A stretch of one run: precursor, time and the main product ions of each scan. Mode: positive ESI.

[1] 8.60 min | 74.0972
m/z	I
56.0504	615
57.0536	11
57.0707	22
74.0971	1000

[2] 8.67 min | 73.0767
m/z	I
56.0504	1000
57.0537	23
57.0707	19
73.0767	343

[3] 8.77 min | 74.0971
m/z	I
56.0504	630
57.0537	31
57.0707	28
74.0971	1000

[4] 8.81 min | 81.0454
m/z	I
53.9983	60
54.0347	1000
65.9942	88
79.0548	183
81.0453	286

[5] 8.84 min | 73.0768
m/z	I
56.0504	1000
57.0538	27
57.0707	10
73.0768	360

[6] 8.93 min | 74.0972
m/z	I
56.0504	613
57.0455	8
57.0538	30
57.0707	23
74.0971	1000

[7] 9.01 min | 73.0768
m/z	I
56.0504	1000
57.0537	24
57.0707	18
73.0768	346

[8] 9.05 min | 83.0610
m/z	I
53.0732	32
55.0550	57
55.9539	35
56.0503	223
83.0609	1000

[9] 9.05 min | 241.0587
m/z	I
78.0827	1000
79.0862	57
91.0549	22
199.1892	19
241.0588	167

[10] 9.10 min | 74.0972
m/z	I
56.0504	606
57.0537	31
57.0708	10
74.0971	1000

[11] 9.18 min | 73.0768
m/z	I
55.0551	19
56.0504	1000
57.0537	24
57.0708	18
73.0768	344

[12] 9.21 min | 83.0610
m/z	I
51.9120	35
55.0551	47
56.0503	180
83.0610	1000

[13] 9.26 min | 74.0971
m/z	I
56.0504	669
57.0537	25
57.0707	29
74.0971	1000

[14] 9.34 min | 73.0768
m/z	I
55.0551	11
56.0504	1000
57.0537	22
73.0768	347

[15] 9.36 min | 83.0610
m/z	I
56.0504	180
58.0342	38
58.2347	40
68.7023	36
83.0609	1000

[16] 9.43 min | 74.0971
m/z	I
56.0503	633
57.0454	8
57.0537	36
57.0707	18
74.0971	1000

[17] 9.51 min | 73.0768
m/z	I
56.0504	1000
57.0538	35
57.0708	11
73.0768	364

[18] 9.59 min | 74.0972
m/z	I
56.0504	644
57.0537	30
57.0706	19
74.0971	1000

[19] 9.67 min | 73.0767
m/z	I
56.0504	1000
57.0538	21
73.0767	384

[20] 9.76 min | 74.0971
m/z	I
56.0504	664
57.0455	9
57.0537	29
57.0707	20
74.0971	1000

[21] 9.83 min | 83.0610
m/z	I
56.0503	102
58.1536	48
58.6127	42
81.3771	40
83.0609	1000

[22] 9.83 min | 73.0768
m/z	I
56.0504	1000
57.0537	24
57.0708	11
73.0767	385

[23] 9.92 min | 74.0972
m/z	I
56.0504	634
57.0457	9
57.0537	28
57.0707	11
74.0971	1000

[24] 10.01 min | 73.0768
m/z	I
56.0504	1000
57.0538	13
57.0709	21
73.0768	366

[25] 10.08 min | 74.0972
m/z	I
56.0504	620
57.0538	25
57.0708	10
74.0971	1000

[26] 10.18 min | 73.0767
m/z	I
56.0504	1000
57.0537	22
73.0768	402

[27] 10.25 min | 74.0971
m/z	I
56.0504	677
57.0456	9
57.0537	31
57.0707	9
74.0971	1000

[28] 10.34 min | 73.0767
m/z	I
56.0504	1000
57.0536	25
73.0767	384

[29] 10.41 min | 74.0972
m/z	I
56.0504	659
57.0455	8
57.0537	34
57.0707	20
74.0971	1000

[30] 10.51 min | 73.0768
m/z	I
56.0504	1000
57.0537	31
73.0767	360

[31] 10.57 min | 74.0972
m/z	I
56.0504	659
57.0455	7
57.0537	23
57.0708	10
74.0972	1000

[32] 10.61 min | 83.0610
m/z	I
56.0504	101
66.9434	47
80.0209	52
83.0611	1000

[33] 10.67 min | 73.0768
m/z	I
56.0504	1000
57.0537	27
57.0708	18
73.0767	344

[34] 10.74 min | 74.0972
m/z	I
56.0504	582
57.0538	35
57.0707	10
74.0972	1000

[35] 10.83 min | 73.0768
m/z	I
56.0504	1000
57.0537	27
57.0707	21
73.0767	393

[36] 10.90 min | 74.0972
m/z	I
56.0504	702
57.0538	33
57.0707	11
74.0971	1000

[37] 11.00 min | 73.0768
m/z	I
56.0504	1000
57.0537	22
57.0707	10
73.0768	374

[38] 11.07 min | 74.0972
m/z	I
56.0504	759
57.0537	29
57.0706	21
74.0971	1000

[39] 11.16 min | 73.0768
m/z	I
56.0504	1000
57.0537	29
73.0768	353

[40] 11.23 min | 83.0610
m/z	I
54.9670	50
56.0504	119
75.9910	57
78.0246	59
83.0609	1000

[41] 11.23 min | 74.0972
m/z	I
56.0504	710
57.0455	8
57.0537	42
57.0707	12
74.0971	1000

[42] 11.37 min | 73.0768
m/z	I
56.0504	1000
57.0537	22
73.0767	393

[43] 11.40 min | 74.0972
m/z	I
56.0504	758
57.0456	8
57.0537	31
57.0707	10
74.0971	1000

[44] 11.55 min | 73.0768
m/z	I
55.0552	24
56.0504	1000
57.0537	24
73.0768	365

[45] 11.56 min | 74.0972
m/z	I
56.0504	775
57.0538	32
57.0709	15
74.0972	1000

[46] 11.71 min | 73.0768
m/z	I
56.0504	1000
57.0538	20
73.0768	357

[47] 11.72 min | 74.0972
m/z	I
56.0504	767
57.0455	9
57.0537	45
74.0971	1000

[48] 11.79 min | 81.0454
m/z	I
53.0032	29
53.9982	203
54.0348	1000
79.0550	60
81.0452	414

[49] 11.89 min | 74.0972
m/z	I
56.0504	773
57.0454	9
57.0537	44
57.0709	16
74.0971	1000

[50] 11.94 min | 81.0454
m/z	I
53.9984	250
54.0347	1000
79.0550	47
81.0452	292

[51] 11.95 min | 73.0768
m/z	I
55.0551	16
56.0504	1000
57.0537	23
73.0768	391

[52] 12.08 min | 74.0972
m/z	I
56.0504	710
57.0538	40
74.0971	1000

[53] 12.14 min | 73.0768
m/z	I
56.0504	1000
57.0537	22
73.0768	372

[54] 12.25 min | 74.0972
m/z	I
56.0504	804
57.0538	45
74.0971	1000

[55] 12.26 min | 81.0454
m/z	I
53.9984	264
54.0348	1000
81.0454	424

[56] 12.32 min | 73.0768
m/z	I
56.0504	1000
57.0537	25
73.0767	383

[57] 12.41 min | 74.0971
m/z	I
56.0504	829
57.0456	11
57.0539	40
74.0972	1000

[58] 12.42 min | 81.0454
m/z	I
53.9983	150
54.0347	1000
79.0824	31
81.0452	363

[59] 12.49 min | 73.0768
m/z	I
56.0504	1000
57.0537	29
73.0767	358

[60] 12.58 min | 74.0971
m/z	I
56.0504	833
57.0454	10
57.0538	37
74.0971	1000

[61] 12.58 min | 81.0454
m/z	I
53.9984	344
54.0348	1000
77.0219	28
81.0452	300

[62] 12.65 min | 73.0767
m/z	I
56.0504	1000
57.0537	29
73.0767	393

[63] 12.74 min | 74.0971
m/z	I
56.0504	737
57.0537	35
57.0707	9
74.0971	1000

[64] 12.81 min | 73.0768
m/z	I
56.0504	1000
57.0537	18
73.0767	380

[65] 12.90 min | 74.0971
m/z	I
56.0504	908
57.0537	41
74.0971	1000

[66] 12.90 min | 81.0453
m/z	I
53.9983	248
54.0347	1000
81.0453	223

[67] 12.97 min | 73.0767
m/z	I
56.0504	1000
57.0537	23
73.0767	396

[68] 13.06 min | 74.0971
m/z	I
56.0504	759
57.0537	32
74.0972	1000

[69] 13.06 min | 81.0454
m/z	I
53.9983	237
54.0348	1000
81.0453	363

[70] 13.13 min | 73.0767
m/z	I
56.0504	1000
57.0537	19
73.0767	373

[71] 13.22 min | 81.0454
m/z	I
53.0030	41
53.9983	258
54.0347	1000
81.0454	354

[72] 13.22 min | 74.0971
m/z	I
56.0504	823
57.0456	9
57.0538	43
74.0971	1000

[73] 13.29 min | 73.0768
m/z	I
56.0504	1000
57.0538	27
73.0767	374

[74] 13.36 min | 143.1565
m/z	I
55.0551	193
58.0660	1000
59.0692	23

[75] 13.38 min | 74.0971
m/z	I
56.0504	798
57.0537	30
74.0972	1000

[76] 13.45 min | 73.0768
m/z	I
55.0550	11
56.0504	1000
57.0536	27
57.0707	10
73.0767	376

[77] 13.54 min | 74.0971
m/z	I
56.0504	519
57.0456	8
57.0537	12
57.0707	24
74.0972	1000

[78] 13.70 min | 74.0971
m/z	I
56.0504	395
57.0455	5
57.0537	22
57.0707	26
74.0971	1000

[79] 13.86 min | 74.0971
m/z	I
56.0504	350
57.0456	8
57.0537	23
57.0707	37
74.0971	1000

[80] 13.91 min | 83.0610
m/z	I
52.5368	10
55.0550	47
56.0503	108
77.1600	11
83.0610	1000

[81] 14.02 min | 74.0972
m/z	I
53.0031	7
56.0504	315
57.0457	5
57.0537	11
57.0707	41
58.0297	7
74.0971	1000

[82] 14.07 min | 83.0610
m/z	I
55.0551	76
56.0503	106
83.0610	1000

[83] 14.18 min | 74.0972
m/z	I
56.0504	340
57.0344	6
57.0537	8
57.0707	45
74.0971	1000

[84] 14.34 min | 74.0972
m/z	I
53.0030	6
56.0504	328
57.0537	10
57.0707	32
58.0295	8
74.0971	1000

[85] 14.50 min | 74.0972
m/z	I
53.0031	7
56.0504	344
57.0537	12
57.0707	23
58.0297	7
74.0972	1000

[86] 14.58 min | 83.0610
m/z	I
50.1147	12
55.0550	58
55.8443	10
56.0504	156
56.6852	11
62.1673	11
69.1071	11
83.0610	1000

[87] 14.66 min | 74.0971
m/z	I
56.0504	343
57.0455	5
57.0707	38
58.0293	5
74.0971	1000

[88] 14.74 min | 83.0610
m/z	I
55.0551	35
56.0504	104
83.0610	1000

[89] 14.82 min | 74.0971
m/z	I
56.0504	343
57.0536	9
57.0708	49
58.0297	8
74.0972	1000

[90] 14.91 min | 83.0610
m/z	I
55.0551	65
56.0503	151
78.8814	15
83.0610	1000

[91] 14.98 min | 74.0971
m/z	I
56.0504	302
57.0455	7
57.0537	11
57.0707	35
74.0971	1000

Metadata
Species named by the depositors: Water
Sample: material: river water passive sampler extract; method: pre-defined method, reversed-phase LC-HRMS
Accession: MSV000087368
